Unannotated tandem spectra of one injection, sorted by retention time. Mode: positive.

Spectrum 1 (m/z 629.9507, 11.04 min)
99.0746 / 83
115.0731 / 79
117.0926 / 127
157.1227 / 1000
158.1254 / 143
175.1338 / 156
177.1179 / 145
206.1409 / 142
215.1638 / 376
216.1630 / 77
233.1730 / 82
251.1877 / 77
255.1568 / 64
264.1779 / 60
273.2021 / 112
295.1852 / 87
313.1974 / 112
331.2469 / 114
350.2690 / 60
353.2307 / 167
354.2402 / 72
371.2388 / 173
429.2856 / 227
487.3237 / 195
497.2428 / 60
527.3562 / 114
585.3879 / 60
601.4068 / 55

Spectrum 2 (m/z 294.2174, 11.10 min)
106.0619 / 37
123.0555 / 48
125.0708 / 482
126.0777 / 39
134.0952 / 88
137.0633 / 58
143.0659 / 45
162.1028 / 41
166.1027 / 39
177.0541 / 54
182.0732 / 41
191.1190 / 65
193.1336 / 139
194.1410 / 39
213.1153 / 84
220.1965 / 39
221.1650 / 272
222.1661 / 76
234.1177 / 39
237.1126 / 78
247.1439 / 150
248.1454 / 60
249.1585 / 1000
250.1607 / 224
254.1354 / 69
292.2068 / 53
294.2202 / 322

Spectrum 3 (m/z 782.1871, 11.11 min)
139.0507 / 86
167.0552 / 169
223.0623 / 112
224.0637 / 80
225.0370 / 97
225.0628 / 183
226.0661 / 113
269.9954 / 83
285.0101 / 198
286.0072 / 104
287.0049 / 153
299.0646 / 370
300.0645 / 348
302.0601 / 225
303.0245 / 163
304.0218 / 104
317.1208 / 118
343.0204 / 83
355.0748 / 425
356.0714 / 235
357.0680 / 549
358.0636 / 168
359.0310 / 313
360.0266 / 219
361.0249 / 394
362.0310 / 89
364.1278 / 85
371.0969 / 93
372.1025 / 157
373.1023 / 79
374.1014 / 109
417.0253 / 142
419.0242 / 100
431.0900 / 104
506.1064 / 85
782.1867 / 1000

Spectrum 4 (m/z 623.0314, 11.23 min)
268.9265 / 30
269.9351 / 65
287.9488 / 63
289.9378 / 52
291.9384 / 42
309.9550 / 55
311.9451 / 36
329.9614 / 77
331.9547 / 162
333.9496 / 49
349.9597 / 33
351.9593 / 70
352.9512 / 38
353.9612 / 67
371.9694 / 46
373.9665 / 53
393.9708 / 316
395.9614 / 37
411.9793 / 42
413.9788 / 88
415.9721 / 195
455.9863 / 176
456.9857 / 33
457.9878 / 62
475.9926 / 211
476.9969 / 39
477.9872 / 333
478.9866 / 38
540.0049 / 1000
541.0039 / 87
558.0149 / 292
559.0153 / 33
623.0290 / 823

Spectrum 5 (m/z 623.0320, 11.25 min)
204.9692 / 33
245.9379 / 52
269.9370 / 56
287.9491 / 60
289.9412 / 56
290.9236 / 44
291.9398 / 57
292.9145 / 51
309.9567 / 37
311.9474 / 94
329.9550 / 41
331.9550 / 137
332.9335 / 37
349.9681 / 41
351.9580 / 104
353.9565 / 62
373.9623 / 34
391.9726 / 37
393.9704 / 252
395.9656 / 41
411.9798 / 41
413.9754 / 201
415.9713 / 166
455.9889 / 244
457.9903 / 80
475.9953 / 230
477.9881 / 411
478.9891 / 52
496.0061 / 39
540.0051 / 1000
541.0110 / 108
542.0078 / 32
558.0178 / 384
559.0127 / 33
602.0174 / 44
623.0309 / 873

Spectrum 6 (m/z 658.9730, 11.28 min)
117.0927 / 65
132.1005 / 74
133.0932 / 65
157.1223 / 1000
158.1251 / 111
206.1358 / 83
215.1650 / 339
233.1745 / 187
255.1540 / 67
309.2307 / 69
313.1988 / 75
317.2075 / 53
353.2369 / 95
371.2366 / 224
372.2426 / 75
412.2829 / 107
429.2867 / 109
430.2883 / 68
489.3607 / 77
546.3683 / 82
557.4093 / 56
603.4151 / 91
657.2679 / 71

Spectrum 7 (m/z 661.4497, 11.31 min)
115.0776 / 19
157.1234 / 184
158.1254 / 45
159.1409 / 12
175.1324 / 11
177.1169 / 26
206.1412 / 47
215.1669 / 45
217.1383 / 12
235.1608 / 29
273.2073 / 12
295.1894 / 32
296.1967 / 18
313.1935 / 18
347.1048 / 19
353.2284 / 21
371.2386 / 53
372.2414 / 13
405.2263 / 27
411.2702 / 30
429.2881 / 17
430.2924 / 27
440.2142 / 12
469.3061 / 26
487.3314 / 16
545.3668 / 21
586.4064 / 11
591.5079 / 13
659.4524 / 18
659.5117 / 21
661.4512 / 1000

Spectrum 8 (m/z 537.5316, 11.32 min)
125.0994 / 37
141.0537 / 32
181.0848 / 35
188.1011 / 32
197.0638 / 33
235.2582 / 36
243.0644 / 38
254.2453 / 43
256.2619 / 55
281.2953 / 203
282.2787 / 1000
283.2803 / 179
299.3065 / 126
361.2641 / 32
480.4321 / 34
482.2123 / 33
491.2762 / 38
535.3314 / 40

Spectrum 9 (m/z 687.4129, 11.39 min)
132.0974 / 37
158.9843 / 25
195.1008 / 41
223.0616 / 31
413.1419 / 25
481.2467 / 37
669.4159 / 26
685.4357 / 102
687.4131 / 1000

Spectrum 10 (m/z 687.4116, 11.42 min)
149.1318 / 27
203.1041 / 28
215.1379 / 47
227.1340 / 27
230.1121 / 29
286.0805 / 25
328.1557 / 31
364.1437 / 27
410.2370 / 31
481.2409 / 38
522.2803 / 28
549.4464 / 29
645.3573 / 25
685.4280 / 92
685.5975 / 27
687.4188 / 1000

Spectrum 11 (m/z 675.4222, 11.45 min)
101.0705 / 33
203.0645 / 34
214.0782 / 44
249.0319 / 34
311.1886 / 36
364.2641 / 37
419.2180 / 35
443.2280 / 38
515.2788 / 51
541.3625 / 35
577.3796 / 35
673.4799 / 34
675.4270 / 1000

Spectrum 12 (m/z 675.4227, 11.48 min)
189.1162 / 57
213.1572 / 55
255.0634 / 58
307.1529 / 54
453.2748 / 52
515.2739 / 71
515.3146 / 57
564.2417 / 52
588.2402 / 68
629.3891 / 64
673.5076 / 141
675.4238 / 1000

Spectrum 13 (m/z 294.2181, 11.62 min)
105.0644 / 57
121.0846 / 75
124.0753 / 57
125.0722 / 318
135.0757 / 61
137.0717 / 437
164.1101 / 53
171.1479 / 61
181.0990 / 55
192.1201 / 60
219.1546 / 58
221.1644 / 242
231.1185 / 58
237.1231 / 187
239.1326 / 68
247.1421 / 334
248.1467 / 89
249.1595 / 1000
250.1625 / 193
251.1421 / 61
252.1176 / 70
256.1002 / 58
292.1944 / 111
294.2177 / 177

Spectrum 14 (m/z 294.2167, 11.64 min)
125.0700 / 104
134.0950 / 131
137.0702 / 402
138.1293 / 66
151.0403 / 76
162.0904 / 137
172.0875 / 54
191.1150 / 51
192.1200 / 52
193.1315 / 107
221.1633 / 446
222.1683 / 143
247.1413 / 400
248.1433 / 80
249.1591 / 1000
250.1382 / 87
250.1611 / 103
251.1652 / 80
294.2132 / 333

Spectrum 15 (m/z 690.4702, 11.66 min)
99.0836 / 48
101.0571 / 24
115.0775 / 49
133.0887 / 31
157.1217 / 268
175.1355 / 25
177.1250 / 45
211.0992 / 30
215.1621 / 162
229.0528 / 27
233.1804 / 36
273.2058 / 79
291.2192 / 27
331.2445 / 26
350.2726 / 25
372.2508 / 30
429.2791 / 37
430.2804 / 38
487.3176 / 28
545.3716 / 39
561.2090 / 30
603.4217 / 30
621.3596 / 31
647.0274 / 25
677.4237 / 25
687.4383 / 35
687.4738 / 35
690.4680 / 1000

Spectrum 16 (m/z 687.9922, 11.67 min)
115.0759 / 128
117.0934 / 110
153.9434 / 75
157.1238 / 1000
158.1259 / 92
193.1431 / 72
195.1089 / 66
206.1374 / 142
215.1652 / 365
233.1797 / 137
236.1463 / 76
255.1542 / 75
273.2062 / 192
295.1793 / 115
331.2373 / 102
371.2426 / 156
379.2573 / 71
400.1243 / 75
429.2663 / 137
436.2536 / 70
487.3186 / 123
488.3211 / 81
563.3763 / 104
579.2827 / 68
621.4232 / 108
685.2374 / 76
685.4341 / 280
685.5363 / 110
686.4229 / 121
686.4543 / 139

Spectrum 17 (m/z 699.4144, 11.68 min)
109.1006 / 43
176.0606 / 32
199.0852 / 62
223.0622 / 37
228.1367 / 32
263.2383 / 35
271.1265 / 33
363.1663 / 34
367.1447 / 34
409.2384 / 35
433.1848 / 41
437.2046 / 51
438.1722 / 35
445.2655 / 36
493.2554 / 49
511.2582 / 58
551.3182 / 35
679.4612 / 35
697.2693 / 33
697.3662 / 35
699.4142 / 1000

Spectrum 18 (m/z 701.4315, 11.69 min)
137.0921 / 40
205.1729 / 30
209.0690 / 25
234.1216 / 25
267.1434 / 26
286.1396 / 29
311.3041 / 25
340.1045 / 32
349.1978 / 24
497.2895 / 40
643.5331 / 30
699.4114 / 586
701.4281 / 1000

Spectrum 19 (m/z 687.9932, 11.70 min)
101.0751 / 78
115.0748 / 249
117.0885 / 76
157.1210 / 1000
158.1274 / 96
177.1181 / 82
206.1377 / 232
215.1666 / 481
260.1207 / 97
273.2054 / 131
295.1855 / 95
322.2249 / 76
323.1488 / 91
331.2416 / 165
353.2359 / 96
371.2485 / 245
417.2578 / 80
429.2829 / 178
488.3234 / 73
527.3516 / 96
661.4440 / 78
680.4663 / 77
685.4353 / 460
685.5083 / 80
686.2651 / 128
686.4382 / 339

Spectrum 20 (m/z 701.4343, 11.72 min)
132.1064 / 32
137.0595 / 34
153.0374 / 35
228.0912 / 37
229.1548 / 38
253.0896 / 33
283.2775 / 33
355.0616 / 33
400.1422 / 33
516.1904 / 37
554.2245 / 33
575.2659 / 35
585.2424 / 32
593.1135 / 40
699.4120 / 335
701.4307 / 1000

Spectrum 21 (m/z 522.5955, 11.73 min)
125.0940 / 56
132.9859 / 105
152.9741 / 55
155.0672 / 57
163.0676 / 56
164.1215 / 61
172.1216 / 59
195.0735 / 61
210.1161 / 51
235.0958 / 51
237.1895 / 52
254.2471 / 73
309.1867 / 52
402.1581 / 51
522.6030 / 1000

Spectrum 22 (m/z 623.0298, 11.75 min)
99.9933 / 38
110.0703 / 35
227.9675 / 37
254.9186 / 51
265.9540 / 38
269.9365 / 45
271.9369 / 43
287.9514 / 59
288.9416 / 55
289.9448 / 67
290.9281 / 68
309.9544 / 65
311.9492 / 49
329.9549 / 67
331.9503 / 77
333.9537 / 77
351.9680 / 70
352.9365 / 63
353.9498 / 100
373.2078 / 35
373.9653 / 48
391.9735 / 37
393.9666 / 223
413.9804 / 89
415.9665 / 54
416.9492 / 48
433.9965 / 40
455.9873 / 224
475.9903 / 216
476.9977 / 39
477.9900 / 383
540.0047 / 1000
541.0157 / 152
558.0156 / 231
621.4235 / 62
623.0303 / 945

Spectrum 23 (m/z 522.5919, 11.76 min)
110.1010 / 748
176.0624 / 846
206.1181 / 769
254.1366 / 923
255.1356 / 824
289.1027 / 769
295.2253 / 780
298.3549 / 791
369.1391 / 901
456.2041 / 791
466.4409 / 791
519.4772 / 1000
520.3661 / 769

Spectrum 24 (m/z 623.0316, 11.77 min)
125.9910 / 49
176.0740 / 51
208.9594 / 73
245.9372 / 87
267.9341 / 52
287.9438 / 111
288.0172 / 58
289.9492 / 132
290.9343 / 85
291.9304 / 48
311.9427 / 84
327.9565 / 56
329.9594 / 47
331.9548 / 65
342.1349 / 48
351.9555 / 122
352.9461 / 58
391.9708 / 47
393.9709 / 378
413.9801 / 105
414.9798 / 59
415.9635 / 69
435.9865 / 56
455.9855 / 87
457.9835 / 62
475.9899 / 152
477.9909 / 381
478.9961 / 72
494.0094 / 83
496.0027 / 56
540.0092 / 1000
541.0047 / 179
558.0164 / 315
559.0230 / 69
621.4430 / 48
623.0297 / 826

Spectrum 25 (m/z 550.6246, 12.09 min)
168.0714 / 53
216.1091 / 55
227.0915 / 46
271.1345 / 59
298.3458 / 146
303.2701 / 57
321.0887 / 57
381.2251 / 68
482.3899 / 45
547.4689 / 46
550.6317 / 1000

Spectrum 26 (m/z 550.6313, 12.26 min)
165.1250 / 18
226.0616 / 19
235.0929 / 18
298.3471 / 33
299.3479 / 23
318.1485 / 18
347.1798 / 18
550.6265 / 1000

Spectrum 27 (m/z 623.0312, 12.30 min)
111.1156 / 90
123.1187 / 101
166.1093 / 92
204.1059 / 100
208.9634 / 106
228.9795 / 95
269.9336 / 102
270.9332 / 96
280.1624 / 97
290.9337 / 92
329.9512 / 140
331.9510 / 125
353.9698 / 143
367.0806 / 96
393.9657 / 180
413.9761 / 248
415.9709 / 393
439.1903 / 131
453.3651 / 96
455.9866 / 261
458.9937 / 105
475.9719 / 100
476.0009 / 139
477.9910 / 375
495.2607 / 180
540.0068 / 1000
541.0041 / 162
551.3126 / 91
558.0164 / 473
620.5129 / 135
621.4172 / 175
623.0366 / 928

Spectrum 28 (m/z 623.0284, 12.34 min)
103.0095 / 134
331.9489 / 259
351.9605 / 193
353.9585 / 202
393.9821 / 336
413.9721 / 248
415.9780 / 283
475.9978 / 572
477.9848 / 397
540.0160 / 855
541.0120 / 255
558.0229 / 762
621.2821 / 149
621.4460 / 163
623.0350 / 1000

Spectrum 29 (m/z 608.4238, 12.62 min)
98.0659 / 10
117.9571 / 12
147.0692 / 12
167.0502 / 15
168.0545 / 11
239.0952 / 27
240.0911 / 13
282.1371 / 12
285.0094 / 14
299.0608 / 48
300.0572 / 14
344.9808 / 16
345.1443 / 11
352.1210 / 10
355.0656 / 42
356.0721 / 14
359.0234 / 12
415.0364 / 11
608.4202 / 1000

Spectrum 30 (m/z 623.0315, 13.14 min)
125.9914 / 52
245.9367 / 34
269.9353 / 37
287.9478 / 37
289.9431 / 96
291.9377 / 46
329.9581 / 37
331.9546 / 109
351.9615 / 103
353.9528 / 39
373.9623 / 46
393.9709 / 252
395.9652 / 49
413.9763 / 160
415.9722 / 146
455.9864 / 186
457.9819 / 87
475.9935 / 230
477.9898 / 413
478.9910 / 55
540.0050 / 1000
541.0092 / 116
558.0151 / 310
559.0170 / 53
623.0322 / 990

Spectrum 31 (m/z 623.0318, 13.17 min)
204.9739 / 45
287.9451 / 49
289.9429 / 59
331.9553 / 117
351.9569 / 82
353.9548 / 45
393.9705 / 176
395.9676 / 38
413.9754 / 126
415.9723 / 147
455.9875 / 180
457.9872 / 53
475.9945 / 212
477.9896 / 382
478.9914 / 46
540.0058 / 994
541.0076 / 119
558.0175 / 351
559.0174 / 39
623.0330 / 1000

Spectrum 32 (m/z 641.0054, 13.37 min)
105.0660 / 420
136.0731 / 457
185.1696 / 444
211.1396 / 414
244.1257 / 648
302.1538 / 438
336.0709 / 463
340.7172 / 444
421.0821 / 475
440.3871 / 438
465.8214 / 414
484.0968 / 654
506.9516 / 525
514.6877 / 494
563.8201 / 494
580.5179 / 531
591.7374 / 661
594.5446 / 444
602.0135 / 759
622.0359 / 1000

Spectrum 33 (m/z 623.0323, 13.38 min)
125.9926 / 44
269.9369 / 58
289.9424 / 64
291.9388 / 42
311.9476 / 40
331.9533 / 100
333.9483 / 46
351.9580 / 77
353.9554 / 48
373.9656 / 39
393.9708 / 224
395.9664 / 46
411.9798 / 38
413.9773 / 146
415.9719 / 142
455.9875 / 209
457.9822 / 60
475.9915 / 227
477.9890 / 414
478.9852 / 55
540.0048 / 1000
541.0069 / 116
558.0162 / 381
559.0219 / 45
623.0300 / 944

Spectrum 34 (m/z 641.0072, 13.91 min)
221.9659 / 136
284.9583 / 165
322.1317 / 140
387.1215 / 169
602.0285 / 1000
603.0254 / 234
622.0296 / 200
623.0182 / 173

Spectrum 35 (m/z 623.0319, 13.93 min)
269.9385 / 42
287.9477 / 47
289.9444 / 66
290.9314 / 37
291.9397 / 42
331.9547 / 110
351.9621 / 83
353.9576 / 50
373.9658 / 46
393.9719 / 216
395.9673 / 37
413.9783 / 144
415.9735 / 125
455.9883 / 200
457.9859 / 69
475.9954 / 224
477.9908 / 375
478.9850 / 47
540.0068 / 1000
541.0104 / 136
558.0173 / 317
623.0317 / 992

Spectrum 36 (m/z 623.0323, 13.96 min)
125.9914 / 35
269.9365 / 47
287.9486 / 48
289.9419 / 60
291.9397 / 47
329.9583 / 46
331.9538 / 130
333.9516 / 47
351.9607 / 86
353.9559 / 49
371.9678 / 35
373.9635 / 38
393.9709 / 235
395.9669 / 42
413.9779 / 150
415.9733 / 132
455.9874 / 189
457.9833 / 58
475.9944 / 230
477.9897 / 369
478.9920 / 39
540.0067 / 1000
541.0083 / 125
558.0181 / 333
559.0174 / 39
623.0314 / 981

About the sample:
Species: Cutibacterium acnes
Acquired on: maXis
Study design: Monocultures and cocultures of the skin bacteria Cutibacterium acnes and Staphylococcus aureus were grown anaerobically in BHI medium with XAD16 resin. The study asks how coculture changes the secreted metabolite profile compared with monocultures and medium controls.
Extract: methanol-water (4:1)
Material: culture XAD16 extract
Treatment: monoculture
Strain: KPA171202
Method: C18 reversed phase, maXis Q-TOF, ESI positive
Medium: BHI with XAD16
Setting: anaerobic
Dataset: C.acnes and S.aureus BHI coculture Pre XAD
